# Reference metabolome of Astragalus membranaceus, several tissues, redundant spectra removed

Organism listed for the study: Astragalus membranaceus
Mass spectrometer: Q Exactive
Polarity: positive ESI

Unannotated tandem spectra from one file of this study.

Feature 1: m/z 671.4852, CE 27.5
m_z: [671.487, 227.201, 335.217, 207.893, 468.418, 117.896, 196.019, 81.071, 95.086, 268.180, 81.084]
RelativeIntensity: [100, 13, 5, 3, 3, 3, 3, 3, 3, 3, 2]

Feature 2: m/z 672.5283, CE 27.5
m_z: [672.532, 391.256, 457.375, 67.055, 499.421, 81.071, 485.406, 501.291, 93.070, 460.329, 97.102, 548.416, 55.055, 95.086, 109.101, 416.240, 63.974, 309.246, 53.045, 57.035, 56.897]
RelativeIntensity: [100, 56, 36, 5, 5, 4, 3, 3, 3, 3, 3, 2, 2, 2, 2, 2, 2, 2, 2, 2, 2]

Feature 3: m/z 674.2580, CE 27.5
m_z: [513.177, 615.245, 469.187, 674.260, 600.221, 442.199, 572.227, 621.044, 509.182, 550.224, 181.105]
RelativeIntensity: [100, 90, 49, 47, 12, 2, 2, 1, 1, 1, 1]

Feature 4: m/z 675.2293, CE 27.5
m_z: [675.229, 429.193, 588.222, 571.220, 400.152, 473.183, 540.196, 631.241, 572.220, 455.172, 501.175, 539.192, 483.163, 544.233, 657.219, 527.153, 428.184, 616.210, 629.226, 414.168, 647.238, 457.187]
RelativeIntensity: [100, 73, 57, 40, 35, 33, 28, 28, 26, 25, 20, 19, 19, 18, 17, 16, 16, 15, 14, 14, 13, 11]

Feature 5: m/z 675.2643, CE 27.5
m_z: [588.258, 469.187, 675.263, 556.228, 501.212, 442.200, 524.203, 472.175, 513.173, 643.239, 615.244, 647.272, 541.208, 486.189, 514.182, 441.192, 528.196, 509.182, 573.233, 529.239, 487.195, 523.201]
RelativeIntensity: [100, 93, 71, 36, 29, 20, 16, 15, 11, 9, 9, 8, 7, 6, 6, 6, 5, 5, 5, 3, 3, 2]

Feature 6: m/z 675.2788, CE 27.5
m_z: [675.276, 565.280, 529.263, 584.242, 601.239, 573.243, 460.224, 600.234, 545.249, 643.249, 505.226, 552.218, 660.252, 588.270, 502.263, 585.210, 587.259, 87.994, 501.226, 523.176, 530.980, 182.915]
RelativeIntensity: [100, 10, 7, 7, 6, 6, 5, 4, 2, 2, 2, 1, 1, 1, 1, 1, 1, 1, 1, 1, 1, 1]

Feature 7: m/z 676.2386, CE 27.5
m_z: [334.107, 676.239, 319.084, 318.076, 308.092, 290.080, 304.061, 302.080]
RelativeIntensity: [100, 56, 47, 9, 8, 8, 8, 3]

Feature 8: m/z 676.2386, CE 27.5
m_z: [334.107, 676.239, 319.084, 318.076, 308.092, 290.080, 304.061, 302.080]
RelativeIntensity: [100, 56, 47, 9, 8, 8, 8, 3]

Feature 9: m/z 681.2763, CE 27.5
m_z: [301.118, 259.108, 337.139, 319.129, 204.066, 273.123, 140.071, 287.055, 681.277, 255.112, 206.081, 208.097, 283.107, 122.060, 256.097, 345.143, 177.055, 146.060, 174.055, 257.129, 317.113, 180.102]
RelativeIntensity: [100, 89, 52, 51, 14, 11, 9, 9, 7, 6, 6, 6, 5, 5, 4, 4, 4, 3, 3, 3, 2, 2]

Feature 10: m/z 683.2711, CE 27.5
m_z: [683.271, 494.232, 596.262, 479.208, 609.233, 481.224, 651.248, 482.235, 480.215, 521.220, 569.243, 505.220, 277.136, 490.199, 507.202, 461.198, 454.201, 537.249, 453.194, 489.192, 517.191, 565.246]
RelativeIntensity: [100, 62, 33, 25, 23, 11, 8, 6, 5, 5, 5, 4, 3, 3, 3, 2, 2, 2, 2, 2, 2, 2]

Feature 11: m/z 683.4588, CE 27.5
m_z: [353.218, 683.457, 335.207, 271.138, 243.144, 253.128, 371.227, 273.129, 355.210, 317.196, 271.112, 261.155, 215.112, 255.119, 225.133, 429.221, 447.232, 391.202, 643.507, 356.863, 205.099, 209.822]
RelativeIntensity: [100, 21, 20, 15, 13, 12, 7, 6, 6, 5, 3, 2, 2, 1, 1, 1, 1, 1, 1, 1, 1, 1]

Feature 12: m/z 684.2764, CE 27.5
m_z: [642.255, 495.191, 684.269, 641.274, 494.205, 582.243, 496.203, 625.260, 523.189, 540.186, 522.193, 470.965, 587.261, 244.784, 436.731, 113.840, 417.160, 91.058, 102.065]
RelativeIntensity: [100, 98, 84, 59, 54, 30, 26, 25, 10, 10, 8, 8, 7, 7, 7, 7, 7, 6, 5]

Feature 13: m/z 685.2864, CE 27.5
m_z: [652.289, 491.206, 685.287, 668.287, 593.269, 578.247, 653.255, 609.268, 518.232, 502.233, 503.208, 535.232, 550.258, 549.240, 266.142, 667.280, 637.266, 652.397, 517.226, 449.196, 501.233, 505.222]
RelativeIntensity: [100, 46, 20, 19, 14, 11, 11, 8, 5, 5, 5, 5, 5, 4, 4, 4, 4, 4, 3, 3, 3, 3]

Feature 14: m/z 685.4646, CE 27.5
m_z: [685.465, 284.331, 349.198, 67.055, 215.944, 340.370, 399.791, 323.103, 492.249, 520.892, 164.153]
RelativeIntensity: [100, 36, 32, 4, 4, 4, 4, 3, 3, 3, 3]

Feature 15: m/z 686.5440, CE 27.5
m_z: [405.272, 457.377, 499.422, 322.263, 187.208, 70.014]
RelativeIntensity: [100, 39, 7, 4, 3, 3]

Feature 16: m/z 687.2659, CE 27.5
m_z: [637.229, 489.230, 628.263, 550.219, 479.208, 507.201, 669.261, 491.207, 478.201, 463.211, 535.196, 481.224, 526.195, 522.223, 495.240, 549.216, 421.202, 465.189, 477.236, 508.210, 435.222, 540.215]
RelativeIntensity: [100, 30, 25, 17, 15, 11, 8, 6, 5, 5, 5, 4, 2, 2, 2, 2, 2, 2, 1, 1, 1, 1]

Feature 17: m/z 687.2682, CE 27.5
m_z: [687.261, 467.210, 669.256, 481.224, 468.214, 585.216, 655.231, 527.212, 600.243, 513.196, 287.055, 499.234, 477.192, 637.228, 551.213, 560.206, 571.199, 329.097, 491.207, 525.214, 555.221, 475.214]
RelativeIntensity: [100, 21, 16, 10, 9, 8, 8, 7, 7, 7, 5, 5, 5, 4, 4, 3, 3, 2, 2, 2, 2, 2]

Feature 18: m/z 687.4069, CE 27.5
m_z: [687.408, 320.092, 321.093, 195.136, 279.347, 487.957, 495.354]
RelativeIntensity: [100, 2, 1, 1, 1, 1, 1]

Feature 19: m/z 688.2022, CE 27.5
m_z: [320.092, 688.203, 292.097]
RelativeIntensity: [100, 7, 3]

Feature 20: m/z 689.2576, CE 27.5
m_z: [689.258, 579.258, 598.217, 525.192, 543.240, 602.247, 587.226, 601.240, 317.256, 138.075]
RelativeIntensity: [100, 11, 8, 5, 2, 2, 2, 2, 1, 1]

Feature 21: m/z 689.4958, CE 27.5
m_z: [689.496, 547.775, 298.781, 338.032, 362.175, 147.043, 293.019, 84.109, 147.031, 289.829, 331.109, 59.054]
RelativeIntensity: [100, 5, 5, 5, 5, 4, 4, 4, 4, 4, 4, 4]

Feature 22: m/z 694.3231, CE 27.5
m_z: [605.276, 545.255, 573.249, 485.234, 517.260, 472.226, 459.216, 458.250, 513.228, 444.229, 473.233, 486.202, 503.244, 529.259, 457.240, 486.247, 514.236, 429.208, 694.327, 476.219, 515.240, 443.229]
RelativeIntensity: [100, 89, 25, 21, 13, 10, 8, 6, 5, 5, 4, 4, 3, 3, 3, 3, 3, 2, 1, 1, 1, 1]

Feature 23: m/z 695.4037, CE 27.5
m_z: [367.179, 695.404, 269.106, 349.169, 287.116, 385.189, 331.158, 255.090, 297.101, 251.095, 273.101, 241.111, 259.122, 280.098, 229.075, 315.112, 298.110, 279.091, 301.072, 213.081, 231.091, 247.086]
RelativeIntensity: [100, 93, 60, 40, 28, 23, 23, 12, 10, 9, 8, 7, 6, 5, 5, 5, 4, 4, 4, 3, 3, 2]

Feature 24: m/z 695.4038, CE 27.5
m_z: [367.179, 695.404, 269.106, 349.169, 287.116, 331.158, 385.190, 255.090, 251.095, 297.101, 259.121, 273.101, 241.111, 280.098, 279.091, 298.110, 315.110, 229.076, 313.148, 213.080, 247.086, 231.089]
RelativeIntensity: [100, 95, 62, 45, 30, 22, 22, 13, 11, 10, 9, 8, 7, 6, 6, 4, 3, 2, 2, 2, 2, 2]

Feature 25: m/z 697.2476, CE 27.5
m_z: [697.248, 513.177, 615.243, 469.189, 607.215, 519.167, 606.208, 605.203, 600.217, 669.258, 643.238, 644.462, 67.055, 80.032, 81.071, 194.018, 273.988, 525.474, 105.071]
RelativeIntensity: [100, 14, 9, 6, 5, 5, 4, 2, 2, 2, 1, 1, 1, 1, 1, 1, 1, 1, 1]

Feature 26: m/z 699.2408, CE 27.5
m_z: [657.219, 527.156, 655.251, 508.185, 699.236, 483.166, 629.223, 658.223, 455.171, 493.165, 571.218, 528.157, 630.222, 499.161, 537.175, 536.176, 479.183, 538.185, 429.194, 482.155, 473.181, 480.187]
RelativeIntensity: [100, 68, 64, 44, 27, 26, 17, 15, 14, 9, 7, 6, 5, 5, 4, 3, 2, 2, 2, 2, 2, 2]

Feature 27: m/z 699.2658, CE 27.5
m_z: [699.266, 553.244, 525.253, 597.234, 612.259, 539.229, 524.244, 611.246, 556.231, 465.227, 583.222, 667.250, 493.223, 537.216, 551.224, 607.216, 521.216, 552.237, 311.139, 466.240, 297.161, 509.217]
RelativeIntensity: [100, 36, 18, 17, 16, 13, 12, 9, 8, 7, 5, 5, 4, 4, 4, 4, 2, 2, 2, 2, 1, 1]

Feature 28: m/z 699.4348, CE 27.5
m_z: [369.195, 699.434, 269.106, 351.184, 387.206, 287.116, 333.174, 251.095, 229.074, 241.112, 259.123, 247.086, 255.091, 688.792, 213.080, 273.100, 365.847, 68.054, 219.256, 136.072, 157.958]
RelativeIntensity: [100, 94, 70, 42, 34, 33, 17, 12, 8, 6, 6, 2, 2, 2, 2, 1, 1, 1, 1, 1, 1]

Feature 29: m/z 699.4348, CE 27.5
m_z: [369.195, 699.434, 269.106, 351.184, 387.206, 287.116, 333.174, 251.095, 229.074, 241.112, 259.123, 247.086, 255.091, 688.792, 213.080, 273.100, 365.847, 68.054, 219.256, 136.072, 157.958]
RelativeIntensity: [100, 94, 70, 42, 34, 33, 17, 12, 8, 6, 6, 2, 2, 2, 2, 1, 1, 1, 1, 1, 1]

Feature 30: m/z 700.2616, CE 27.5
m_z: [523.198, 541.209, 627.209, 600.216, 659.233, 524.201, 513.223, 528.196, 645.217, 527.191, 572.225, 512.164, 525.173, 500.208, 511.160, 455.209, 495.208, 545.202, 479.206, 566.177, 440.183, 599.210]
RelativeIntensity: [100, 84, 82, 42, 40, 34, 29, 29, 28, 26, 19, 19, 12, 12, 11, 10, 10, 9, 8, 8, 8, 7]
